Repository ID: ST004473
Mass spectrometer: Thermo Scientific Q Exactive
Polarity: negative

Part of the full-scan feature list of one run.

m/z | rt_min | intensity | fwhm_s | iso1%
96.985 | 17.78 | 6.0e4 | 14 | -
155.065 | 17.79 | 6.6e4 | 2 | -
96.939 | 17.80 | 2.3e5 | 5 | -
94.951 | 17.80 | 1.1e5 | 5 | -
78.937 | 17.80 | 7.9e4 | 5 | -
130.060 | 17.81 | 1.4e5 | 17 | -
178.980 | 17.81 | 4.0e4 | 15 | -
97.000 | 17.82 | 2.4e5 | 4 | -
99.047 | 17.82 | 6.1e4 | 17 | -
155.065 | 17.82 | 5.5e4 | 5 | -
96.939 | 17.84 | 2.0e5 | 4 | -
97.000 | 17.85 | 2.6e5 | 4 | -
112.052 | 17.87 | 3.7e5 | 18 | -
107.025 | 17.87 | 5.2e4 | 10 | -
98.975 | 17.88 | 1.0e5 | 8 | -
95.010 | 17.88 | 9.9e4 | 7 | -
78.981 | 17.88 | 7.2e4 | 12 | -
116.035 | 17.88 | 5.1e4 | 20 | -
96.939 | 17.89 | 2.6e5 | 5 | -
123.902 | 17.90 | 5.1e4 | 33 | -
114.936 | 17.91 | 6.0e4 | 44 | -
96.960 | 17.94 | 1.8e5 | 12 | -
91.030 | 17.94 | 5.7e4 | 8 | -
148.970 | 17.95 | 3.7e4 | 10 | -
96.939 | 17.97 | 2.5e5 | 4 | -
145.042 | 17.97 | 1.7e5 | 4 | -
78.936 | 17.97 | 8.2e4 | 8 | -
173.031 | 17.97 | 7.4e4 | 4 | -
154.940 | 17.97 | 5.8e4 | 10 | -
145.154 | 17.97 | 2.2e5 | 4 | -
97.000 | 17.98 | 2.7e5 | 4 | -
301.051 | 17.98 | 4.1e4 | 21 | -
333.066 | 17.98 | 3.6e4 | 16 | -
95.010 | 17.99 | 1.3e5 | 29 | -
155.065 | 17.99 | 1.3e5 | 8 | 17
291.055 | 17.99 | 4.8e4 | 17 | -
145.154 | 18.00 | 2.4e5 | 4 | -
93.046 | 18.00 | 7.9e4 | 29 | -
99.046 | 18.00 | 5.0e4 | 7 | -
229.081 | 18.02 | 2.0e5 | 18 | 11
239.040 | 18.02 | 1.1e5 | 18 | -
96.939 | 18.02 | 2.7e5 | 7 | -
94.951 | 18.02 | 1.3e5 | 7 | -
154.940 | 18.02 | 6.0e4 | 11 | -
91.030 | 18.02 | 4.4e4 | 2 | -
178.060 | 18.03 | 3.6e5 | 20 | 7
96.960 | 18.03 | 2.1e5 | 14 | -
267.094 | 18.03 | 1.5e5 | 18 | -
309.105 | 18.03 | 1.2e5 | 14 | -
110.072 | 18.03 | 5.3e4 | 24 | -
196.090 | 18.03 | 3.6e4 | 19 | -
185.091 | 18.04 | 3.9e5 | 18 | -
277.089 | 18.04 | 1.0e5 | 18 | -
235.079 | 18.05 | 9.6e4 | 15 | -
230.076 | 18.06 | 2.3e5 | 16 | -
146.095 | 18.06 | 1.7e5 | 20 | -
147.102 | 18.06 | 1.1e5 | 17 | -
147.105 | 18.06 | 5.7e4 | 12 | -
173.031 | 18.07 | 1.8e5 | 11 | -
341.192 | 18.08 | 1.0e5 | 15 | -
337.111 | 18.08 | 6.5e4 | 15 | -
257.087 | 18.08 | 5.5e4 | 21 | -
369.198 | 18.08 | 5.0e4 | 14 | -
156.078 | 18.09 | 3.8e5 | 23 | 7
155.065 | 18.09 | 1.3e5 | 6 | -
243.075 | 18.09 | 1.1e5 | 21 | -
313.186 | 18.09 | 9.6e4 | 17 | -
347.060 | 18.09 | 9.2e4 | 23 | -
91.030 | 18.09 | 7.4e4 | 11 | -
96.985 | 18.09 | 7.2e4 | 15 | -
315.046 | 18.09 | 4.1e4 | 17 | -
369.042 | 18.09 | 3.7e4 | 24 | -
141.071 | 18.10 | 4.1e5 | 4 | -
97.000 | 18.10 | 2.6e5 | 3 | -
94.951 | 18.10 | 1.2e5 | 8 | -
365.051 | 18.10 | 9.5e4 | 51 | -
78.937 | 18.10 | 8.9e4 | 9 | -
154.941 | 18.10 | 5.3e4 | 3 | -
347.216 | 18.10 | 4.7e4 | 17 | -
391.040 | 18.10 | 4.3e4 | 19 | -
141.069 | 18.11 | 1.0e5 | 3 | -
155.065 | 18.12 | 1.3e5 | 2 | -
145.154 | 18.13 | 3.0e5 | 5 | -
271.081 | 18.13 | 2.7e5 | 24 | 7
173.176 | 18.13 | 1.7e5 | 5 | -
241.086 | 18.13 | 1.3e5 | 25 | -
217.058 | 18.13 | 6.7e4 | 23 | -
131.130 | 18.13 | 5.8e4 | 17 | -
375.067 | 18.13 | 5.3e4 | 26 | -
130.134 | 18.13 | 3.7e4 | 42 | -
146.104 | 18.13 | 3.7e4 | 15 | -
293.064 | 18.14 | 2.4e5 | 25 | -
130.060 | 18.14 | 1.5e5 | 10 | -
145.041 | 18.14 | 1.2e5 | 6 | -
319.064 | 18.14 | 5.0e4 | 43 | -
266.060 | 18.14 | 3.7e4 | 13 | -
145.042 | 18.15 | 2.9e5 | 10 | -
175.109 | 18.15 | 6.2e4 | 25 | -
174.101 | 18.16 | 2.1e5 | 22 | 8
98.975 | 18.17 | 4.9e4 | 6 | -
96.985 | 18.18 | 7.3e4 | 5 | -
232.925 | 18.18 | 5.0e4 | 34 | -
385.016 | 18.19 | 5.6e4 | 28 | -
140.964 | 18.20 | 3.4e5 | 3 | -
95.010 | 18.21 | 1.3e5 | 7 | -
78.981 | 18.21 | 9.8e4 | 7 | -
97.000 | 18.22 | 3.0e5 | 10 | -
155.065 | 18.22 | 1.0e5 | 6 | -
96.960 | 18.23 | 2.0e5 | 14 | -
140.963 | 18.25 | 3.2e5 | 3 | -
96.939 | 18.25 | 3.0e5 | 11 | -
91.030 | 18.26 | 7.6e4 | 8 | -
131.036 | 18.26 | 3.8e4 | 2 | -
130.061 | 18.27 | 1.3e5 | 7 | -
145.043 | 18.28 | 1.7e5 | 3 | -
186.125 | 18.29 | 2.7e5 | 19 | 9
95.010 | 18.29 | 1.2e5 | 4 | -
173.178 | 18.29 | 1.1e5 | 4 | -
78.981 | 18.29 | 8.6e4 | 4 | -
145.154 | 18.30 | 1.6e5 | 5 | -
155.065 | 18.32 | 7.4e4 | 4 | -
141.070 | 18.33 | 2.8e5 | 2 | -
97.000 | 18.34 | 2.4e5 | 3 | -
145.153 | 18.34 | 1.2e5 | 3 | -
78.936 | 18.35 | 9.7e4 | 4 | -
140.964 | 18.36 | 2.6e5 | 8 | -
99.038 | 18.36 | 3.7e4 | 5 | -
141.071 | 18.38 | 2.6e5 | 3 | -
95.010 | 18.38 | 1.3e5 | 3 | -
155.065 | 18.38 | 7.0e4 | 5 | -
97.000 | 18.39 | 2.9e5 | 5 | -
78.981 | 18.39 | 9.6e4 | 47 | -
95.010 | 18.41 | 1.3e5 | 11 | -
278.001 | 18.41 | 1.2e5 | 48 | -
96.985 | 18.44 | 7.2e4 | 13 | -
140.963 | 18.45 | 2.4e5 | 13 | -
155.065 | 18.45 | 8.6e4 | 4 | 19
96.939 | 18.46 | 2.3e5 | 7 | -
141.070 | 18.46 | 2.3e5 | 7 | -
98.974 | 18.47 | 1.5e5 | 6 | -
91.030 | 18.48 | 8.4e4 | 10 | -
96.939 | 18.50 | 3.0e5 | 13 | -
97.000 | 18.51 | 2.9e5 | 7 | -
140.964 | 18.53 | 1.5e5 | 9 | -
155.065 | 18.53 | 6.1e4 | 9 | -
98.974 | 18.54 | 1.6e5 | 4 | -
122.025 | 18.55 | 4.6e4 | 69 | -
247.990 | 18.56 | 5.0e4 | 42 | -
98.974 | 18.57 | 1.7e5 | 2 | -
91.030 | 18.58 | 9.0e4 | 7 | -
154.941 | 18.59 | 5.9e4 | 10 | -
96.939 | 18.60 | 2.1e5 | 4 | -
313.931 | 18.60 | 1.6e5 | 25 | -
98.974 | 18.61 | 1.5e5 | 9 | -
95.010 | 18.61 | 1.2e5 | 5 | -
94.951 | 18.61 | 9.7e4 | 10 | -
78.981 | 18.61 | 8.4e4 | 7 | -
145.154 | 18.61 | 7.2e4 | 20 | -
78.937 | 18.61 | 7.1e4 | 10 | -
96.960 | 18.62 | 1.9e5 | 14 | -
96.939 | 18.66 | 2.9e5 | 10 | -
78.936 | 18.66 | 9.4e4 | 10 | -
96.960 | 18.69 | 1.8e5 | 4 | -
98.974 | 18.73 | 1.5e5 | 6 | -
97.001 | 18.73 | 6.9e4 | 2 | -
141.070 | 18.76 | 2.0e5 | 24 | -
96.960 | 18.79 | 1.8e5 | 3 | -
140.964 | 18.80 | 1.5e5 | 4 | -
96.939 | 18.81 | 2.7e5 | 4 | -
96.985 | 18.82 | 7.0e4 | 14 | -
98.974 | 18.83 | 1.4e5 | 7 | -
96.960 | 18.84 | 1.9e5 | 3 | -
96.939 | 18.90 | 2.5e5 | 7 | -
96.939 | 18.91 | 2.7e5 | 8 | -
96.960 | 18.91 | 2.1e5 | 5 | -
91.030 | 18.93 | 1.3e5 | 13 | -
97.000 | 18.98 | 2.4e5 | 9 | -
96.960 | 18.99 | 2.1e5 | 4 | -
